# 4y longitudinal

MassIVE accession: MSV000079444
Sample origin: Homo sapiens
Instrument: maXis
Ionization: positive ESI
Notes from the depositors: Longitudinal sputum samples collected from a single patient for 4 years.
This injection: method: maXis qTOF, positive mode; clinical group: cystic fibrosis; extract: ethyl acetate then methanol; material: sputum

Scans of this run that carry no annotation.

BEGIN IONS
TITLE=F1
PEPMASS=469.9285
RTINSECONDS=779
123.117 49
129.986 76
130.010 40
130.033 41
158.964 45
158.986 46
171.007 45
197.978 100
200.936 47
200.954 66
221.971 30
236.943 50
237.148 36
251.137 47
265.968 41
266.975 44
301.216 30
314.085 37
331.117 35
344.231 44
385.233 15
409.264 25
431.307 33
467.525 14
468.330 34
END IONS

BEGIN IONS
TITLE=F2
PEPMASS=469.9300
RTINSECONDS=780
129.989 57
139.074 37
158.965 29
193.083 23
197.971 52
200.952 100
237.111 25
240.053 34
242.951 47
253.096 6
265.971 30
286.903 26
312.879 23
350.231 33
403.851 18
467.301 18
END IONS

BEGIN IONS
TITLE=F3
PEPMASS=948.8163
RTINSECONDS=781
158.963 30
226.951 100
265.961 30
295.940 35
298.019 42
336.928 40
338.974 40
362.932 30
404.922 49
406.969 40
422.876 31
472.908 86
473.924 41
474.948 32
498.902 33
537.928 35
540.896 92
541.880 36
605.901 43
606.896 31
608.879 47
725.789 31
742.628 40
760.284 32
788.836 30
796.293 30
810.596 36
945.059 36
END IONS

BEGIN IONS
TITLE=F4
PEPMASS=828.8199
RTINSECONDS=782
158.971 30
164.141 29
184.079 70
200.949 33
207.135 28
226.953 100
228.954 30
265.128 37
277.144 28
282.949 31
294.942 35
326.911 29
336.955 27
338.916 27
349.111 26
352.902 36
358.175 31
362.928 48
420.893 34
422.886 37
430.919 46
434.901 31
486.910 50
488.905 26
489.874 30
544.864 29
642.831 27
669.631 28
END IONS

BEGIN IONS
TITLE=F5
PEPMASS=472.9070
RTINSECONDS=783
129.988 33
132.961 48
132.984 44
135.003 36
140.961 41
184.924 22
197.975 28
200.954 100
201.121 13
201.954 40
226.950 10
248.912 33
250.119 39
254.904 27
270.977 33
277.138 23
309.093 34
429.276 12
470.063 21
470.248 24
470.330 35
471.331 49
471.343 40
471.380 19
END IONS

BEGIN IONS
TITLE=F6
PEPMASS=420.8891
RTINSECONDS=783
129.985 19
141.103 14
150.128 23
156.131 17
158.965 74
184.070 22
200.949 9
205.083 21
216.922 100
217.927 19
218.922 46
226.954 60
240.923 33
253.102 15
284.985 15
294.945 15
298.915 31
309.909 17
330.892 35
353.112 17
353.277 52
359.231 24
418.374 28
419.192 20
419.280 7
END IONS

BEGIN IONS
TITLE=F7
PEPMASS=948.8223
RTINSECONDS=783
191.022 33
226.955 100
244.919 41
270.980 39
279.974 40
361.036 37
401.946 39
406.953 40
430.927 52
498.968 35
540.900 34
605.925 39
608.880 72
668.524 34
673.871 35
676.868 36
741.860 42
744.835 51
770.868 42
812.567 40
812.841 33
813.021 33
825.770 36
838.844 53
845.294 35
868.780 44
905.320 37
929.711 47
END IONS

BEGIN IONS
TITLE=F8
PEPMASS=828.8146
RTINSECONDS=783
132.989 11
158.966 24
164.136 11
184.073 20
226.952 100
227.016 12
227.955 18
228.960 13
270.113 18
294.941 12
319.117 12
336.932 15
352.907 17
354.906 15
362.931 11
375.935 11
404.916 17
420.889 42
422.892 27
423.899 19
430.916 34
488.867 15
500.926 11
540.894 12
570.848 12
603.297 14
639.439 12
773.517 13
END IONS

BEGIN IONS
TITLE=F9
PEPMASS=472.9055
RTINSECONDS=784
135.003 49
135.106 31
158.973 31
159.167 15
162.943 21
165.119 27
172.115 31
174.131 15
174.946 33
200.953 100
201.969 28
202.994 21
209.078 25
226.953 38
227.145 7
228.034 34
240.920 36
243.941 63
412.831 28
425.326 13
431.162 14
467.860 25
469.049 14
471.233 25
471.280 20
471.334 35
END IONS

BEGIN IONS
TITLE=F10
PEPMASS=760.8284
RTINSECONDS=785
119.005 14
158.963 33
184.070 16
185.079 14
200.953 32
216.929 19
218.922 19
226.952 100
227.976 11
242.935 11
265.963 21
266.965 14
335.324 12
336.932 19
337.284 11
352.898 26
354.903 11
363.930 11
404.912 19
420.886 27
421.912 12
430.923 14
443.263 14
469.925 14
488.870 15
556.855 11
614.815 11
617.562 17
END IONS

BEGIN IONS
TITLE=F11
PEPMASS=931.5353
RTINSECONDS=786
135.002 19
158.965 23
216.919 20
226.953 100
267.971 23
286.748 17
286.999 53
362.924 17
394.883 19
404.924 32
472.910 20
490.883 17
498.905 29
608.863 18
630.827 21
634.893 28
680.313 29
683.790 17
792.598 32
793.505 19
793.592 34
794.632 18
795.591 17
812.839 21
851.758 23
926.455 18
928.180 17
931.535 68
END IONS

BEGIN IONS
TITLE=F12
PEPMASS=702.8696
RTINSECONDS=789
158.964 13
184.074 3
226.953 100
227.957 4
228.956 3
294.940 16
362.930 32
363.936 4
430.918 18
431.924 2
498.901 4
END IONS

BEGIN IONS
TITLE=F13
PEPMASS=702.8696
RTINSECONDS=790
158.964 12
184.073 10
226.952 100
227.954 5
294.941 13
295.948 2
362.930 24
363.933 3
364.929 2
430.917 20
498.906 3
END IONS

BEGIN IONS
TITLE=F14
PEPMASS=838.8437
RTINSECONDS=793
158.964 36
208.001 18
226.951 79
227.961 17
362.931 56
364.926 18
391.182 17
398.903 23
402.884 17
428.874 18
430.920 100
431.929 21
498.900 52
563.539 19
566.899 17
707.487 17
708.503 17
714.504 16
767.585 19
768.590 84
769.151 17
769.598 43
770.601 27
796.634 16
818.615 22
822.625 20
832.587 18
835.676 17
END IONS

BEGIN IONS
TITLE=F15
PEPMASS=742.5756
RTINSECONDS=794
173.127 14
184.074 100
184.108 16
226.952 33
252.887 13
266.930 14
288.926 20
294.935 11
350.902 12
360.890 12
424.912 12
460.865 16
466.858 12
472.863 12
473.110 12
539.535 12
550.790 12
602.730 11
604.801 12
605.553 20
606.793 17
617.720 13
666.719 11
674.780 11
683.498 55
684.508 25
685.517 11
742.571 40
END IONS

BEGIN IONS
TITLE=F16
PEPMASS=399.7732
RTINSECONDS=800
176.934 37
232.933 67
250.942 38
283.874 37
295.197 38
297.909 66
298.858 38
305.236 38
311.186 40
312.884 36
313.209 74
320.222 42
327.888 39
329.392 43
331.219 100
337.212 51
338.895 65
339.224 66
341.890 40
346.361 36
349.226 36
350.201 45
350.414 38
351.868 43
354.900 52
366.262 36
367.840 38
376.359 38
END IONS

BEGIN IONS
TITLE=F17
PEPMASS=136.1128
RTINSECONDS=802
92.043 24
103.056 10
106.065 24
108.074 37
114.954 30
116.938 66
120.080 44
121.087 100
134.096 56
END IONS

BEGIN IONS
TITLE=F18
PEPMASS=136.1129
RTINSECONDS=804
106.066 36
107.068 53
116.932 77
118.069 24
118.938 18
120.080 63
121.090 100
121.107 38
124.972 44
133.878 27
133.989 32
134.099 27
136.110 68
END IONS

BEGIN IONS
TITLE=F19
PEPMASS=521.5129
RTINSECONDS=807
351.913 62
396.827 55
407.844 41
424.481 51
425.831 50
426.139 64
431.319 51
438.862 50
440.799 47
442.487 100
446.151 54
451.491 83
451.996 45
452.866 42
453.487 50
460.362 42
460.805 48
461.267 44
463.317 45
464.826 54
466.432 63
466.802 46
468.222 42
477.801 53
498.505 42
499.009 45
501.759 50
507.490 43
END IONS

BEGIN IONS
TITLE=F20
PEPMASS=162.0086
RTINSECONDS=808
84.971 32
97.992 46
101.947 26
104.010 18
107.073 36
115.955 17
116.935 44
116.971 21
119.020 46
120.945 31
122.024 28
122.947 30
131.059 9
132.084 38
133.975 40
134.098 100
134.940 41
135.104 38
136.942 32
140.029 36
140.956 23
144.083 46
145.076 32
146.094 36
149.114 36
150.962 45
152.956 34
158.967 31
END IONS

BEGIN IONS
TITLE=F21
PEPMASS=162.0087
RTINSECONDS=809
88.952 51
91.061 65
108.082 41
112.955 28
116.932 41
118.949 35
118.964 35
119.072 37
120.060 21
120.076 30
122.018 49
122.952 25
123.953 19
132.081 37
134.100 100
135.105 73
136.940 17
137.024 48
140.032 47
140.958 29
141.020 31
145.073 36
149.080 58
149.116 40
149.133 41
154.828 4
156.978 42
158.981 47
END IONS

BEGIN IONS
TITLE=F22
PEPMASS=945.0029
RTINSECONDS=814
107.964 82
163.174 48
166.085 100
440.231 73
693.819 42
736.676 68
744.280 62
755.151 93
770.614 87
778.729 62
790.626 53
790.743 15
814.667 62
816.076 75
820.699 43
821.053 48
828.162 67
828.781 37
849.651 53
851.706 50
860.890 83
862.012 70
886.390 35
926.588 52
944.994 60
END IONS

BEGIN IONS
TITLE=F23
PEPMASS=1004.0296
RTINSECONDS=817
156.106 53
332.175 36
481.829 33
618.724 31
698.834 26
720.731 35
724.305 60
748.717 26
757.324 55
775.943 5
781.124 57
822.628 42
872.661 33
882.951 6
883.927 11
927.121 33
928.606 23
944.002 100
944.997 45
946.000 32
973.642 31
1001.290 34
END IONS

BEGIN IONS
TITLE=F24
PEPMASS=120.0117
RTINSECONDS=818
103.054 41
106.066 100
107.073 59
117.976 41
END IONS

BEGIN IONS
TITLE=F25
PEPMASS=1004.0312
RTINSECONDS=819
306.224 23
735.386 20
792.591 28
856.621 12
875.080 11
883.609 48
914.205 32
930.336 7
943.561 10
944.006 100
945.004 22
945.065 20
945.996 15
946.149 25
947.478 8
END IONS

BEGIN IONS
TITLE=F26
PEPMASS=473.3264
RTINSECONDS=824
217.099 46
268.120 40
310.884 45
316.906 45
321.861 44
324.835 41
332.407 38
336.893 46
342.881 44
348.360 39
353.861 50
354.895 39
358.797 42
358.854 43
368.895 37
377.913 62
380.820 50
381.003 49
386.872 49
389.844 43
394.879 60
395.815 39
398.835 38
418.125 40
434.861 41
466.806 53
471.202 39
473.321 100
END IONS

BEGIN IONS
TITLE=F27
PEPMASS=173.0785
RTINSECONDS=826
88.012 37
90.987 37
106.962 78
107.048 34
112.954 36
113.977 44
115.970 35
116.932 96
116.992 44
122.019 44
127.126 35
128.071 39
132.005 100
132.906 32
133.009 33
133.980 80
134.941 61
138.951 39
145.959 36
148.973 30
150.015 37
152.956 30
154.947 44
154.974 45
156.964 75
168.928 28
169.941 35
170.960 31
END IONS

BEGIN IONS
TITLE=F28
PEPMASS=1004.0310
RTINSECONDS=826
175.223 2
682.734 14
754.184 25
766.779 12
790.687 13
799.093 19
811.109 17
824.552 19
830.650 7
834.647 9
844.687 4
846.504 17
846.759 6
847.228 13
849.008 13
856.808 12
858.620 10
864.655 9
928.776 20
943.997 100
944.130 17
944.975 28
946.005 12
949.206 12
997.635 4
END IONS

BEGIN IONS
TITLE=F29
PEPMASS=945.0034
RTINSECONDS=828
156.200 64
659.697 48
709.661 39
715.670 100
799.554 29
830.598 42
858.020 25
861.942 25
887.623 43
923.247 39
END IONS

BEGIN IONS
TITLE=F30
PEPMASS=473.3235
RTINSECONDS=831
211.144 25
313.391 32
319.854 26
327.862 32
339.854 32
356.900 25
360.832 27
370.851 28
382.356 24
388.906 26
389.893 29
390.859 25
394.875 30
397.846 28
398.378 27
399.400 33
400.857 24
401.824 28
404.323 24
410.163 30
410.860 32
419.339 27
424.875 25
432.855 42
441.811 26
446.862 27
448.807 29
473.321 100
END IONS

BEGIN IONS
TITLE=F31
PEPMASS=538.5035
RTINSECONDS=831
388.890 28
395.484 31
404.491 32
406.884 35
407.013 32
415.817 31
422.835 30
427.863 28
432.896 30
433.495 37
434.840 36
444.874 30
448.462 40
451.500 100
453.021 28
454.017 33
457.854 30
460.491 41
462.306 32
480.482 41
480.977 34
482.782 38
487.832 30
490.861 30
498.509 56
498.995 37
507.506 86
510.508 31
END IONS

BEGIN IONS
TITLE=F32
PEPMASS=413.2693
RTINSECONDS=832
133.975 34
256.886 34
263.885 34
282.943 38
294.902 46
303.905 47
306.321 34
308.352 37
308.876 35
314.860 45
316.853 48
318.850 35
331.834 37
332.868 46
334.867 80
336.880 37
339.851 44
348.873 41
350.875 77
352.874 54
353.254 34
354.867 39
368.891 49
370.883 100
371.890 50
372.883 36
373.896 39
382.912 38
END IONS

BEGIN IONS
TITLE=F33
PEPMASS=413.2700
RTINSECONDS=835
269.946 36
274.898 100
276.889 34
285.358 34
292.905 36
310.375 35
316.850 58
321.393 36
321.861 33
324.039 31
332.872 36
334.413 32
334.864 52
336.861 35
343.854 38
348.408 34
350.882 44
352.867 73
354.865 53
354.888 38
359.876 34
368.888 62
369.847 35
370.886 56
371.892 31
372.887 32
386.899 35
388.889 46
END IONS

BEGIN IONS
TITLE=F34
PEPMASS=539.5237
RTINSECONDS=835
135.000 13
350.876 12
360.919 12
384.214 15
390.871 13
391.375 12
393.160 13
409.812 17
424.488 37
429.334 13
442.496 18
447.826 14
451.488 32
463.000 14
467.383 15
474.357 12
480.489 37
480.984 20
483.801 16
489.486 25
492.282 16
498.498 100
499.001 22
502.758 15
507.503 94
508.017 25
512.862 13
533.804 13
END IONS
